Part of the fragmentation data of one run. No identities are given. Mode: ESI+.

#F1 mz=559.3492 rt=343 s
Major [over 25%]:
241.069 / 259.081
Moderate [5 to 25%]:
85.027 / 97.028 / 115.040 / 145.050 / 260.082 / 541.337

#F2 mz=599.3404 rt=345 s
Major [over 25%]:
599.339
Moderate [5 to 25%]:
485.312 / 555.348
Minor [up to 5%]:
89.058 / 133.086 / 177.111 / 255.089 / 259.081 / 265.165 / 273.097 / 299.073 / 317.087 / 323.258 / 337.272 / 486.314 / 556.352 / 596.345 / 597.366

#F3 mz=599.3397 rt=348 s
Major [over 25%]:
599.340
Moderate [5 to 25%]:
299.074 / 485.307 / 555.349
Minor [up to 5%]:
133.084 / 185.049 / 255.077 / 259.081 / 273.095 / 308.167 / 317.108 / 323.257 / 337.282 / 435.304 / 486.318 / 556.352 / 596.346 / 597.344

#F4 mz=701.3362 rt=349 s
Major [over 25%]:
539.288 / 699.447 / 701.333
Moderate [5 to 25%]:
165.084 / 167.112 / 184.073 / 198.114 / 232.130 / 239.121 / 339.222 / 392.267 / 540.288 / 559.811 / 605.423 / 697.282 / 697.412 / 698.390 / 698.458

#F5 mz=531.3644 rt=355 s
Major [over 25%]:
471.325 / 472.334 / 529.344 / 531.369
Moderate [5 to 25%]:
177.110 / 220.137 / 263.248 / 279.821 / 367.252 / 372.249 / 374.283 / 413.266 / 434.284 / 480.779 / 492.385 / 497.301 / 528.337 / 529.273

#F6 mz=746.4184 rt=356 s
Major [over 25%]:
743.422 / 743.932 / 744.430 / 746.413
Moderate [5 to 25%]:
125.096 / 177.113 / 209.076 / 225.115 / 293.210 / 317.232 / 443.719 / 453.299 / 483.370 / 501.334 / 519.276 / 569.370 / 725.436 / 729.489

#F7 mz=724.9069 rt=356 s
Major [over 25%]:
399.240 / 721.481 / 722.433 / 724.904
Moderate [5 to 25%]:
105.069 / 123.084 / 251.075 / 259.082 / 269.158 / 299.161 / 335.264 / 387.285 / 496.295 / 549.318 / 563.315 / 707.438 / 721.391 / 721.911

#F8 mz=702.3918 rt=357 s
Major [over 25%]:
133.084 / 409.289 / 699.438 / 699.914 / 700.402 / 702.382
Moderate [5 to 25%]:
79.053 / 89.060 / 105.069 / 144.086 / 199.130 / 221.141 / 245.171 / 352.715 / 361.231 / 462.333 / 562.242 / 699.376

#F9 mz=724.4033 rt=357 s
Major [over 25%]:
713.897 / 721.419 / 721.469 / 721.926 / 722.414 / 722.447 / 724.399
Moderate [5 to 25%]:
146.066 / 167.112 / 184.076 / 227.130 / 229.158 / 265.166 / 299.193 / 480.490 / 483.283 / 667.408 / 720.438

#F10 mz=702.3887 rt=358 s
Major [over 25%]:
133.086 / 699.400 / 699.910 / 700.410 / 702.391
Moderate [5 to 25%]:
106.070 / 131.089 / 149.096 / 206.109 / 207.043 / 269.161 / 365.120 / 516.181 / 547.343 / 644.031 / 647.452 / 685.416 / 699.441

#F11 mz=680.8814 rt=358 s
Major [over 25%]:
680.879
Moderate [5 to 25%]:
89.059 / 95.087 / 105.064 / 107.088 / 133.092 / 192.106 / 346.948 / 387.292 / 401.262 / 551.344 / 677.321 / 677.383 / 677.452 / 677.898 / 678.389 / 678.432 / 679.378

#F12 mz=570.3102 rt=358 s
Major [over 25%]:
567.313 / 568.325 / 570.307
Moderate [5 to 25%]:
90.065 / 105.067 / 133.087 / 137.128 / 152.115 / 189.115 / 209.118 / 210.116 / 258.137 / 271.177 / 314.281 / 321.180 / 407.278 / 475.389 / 567.020
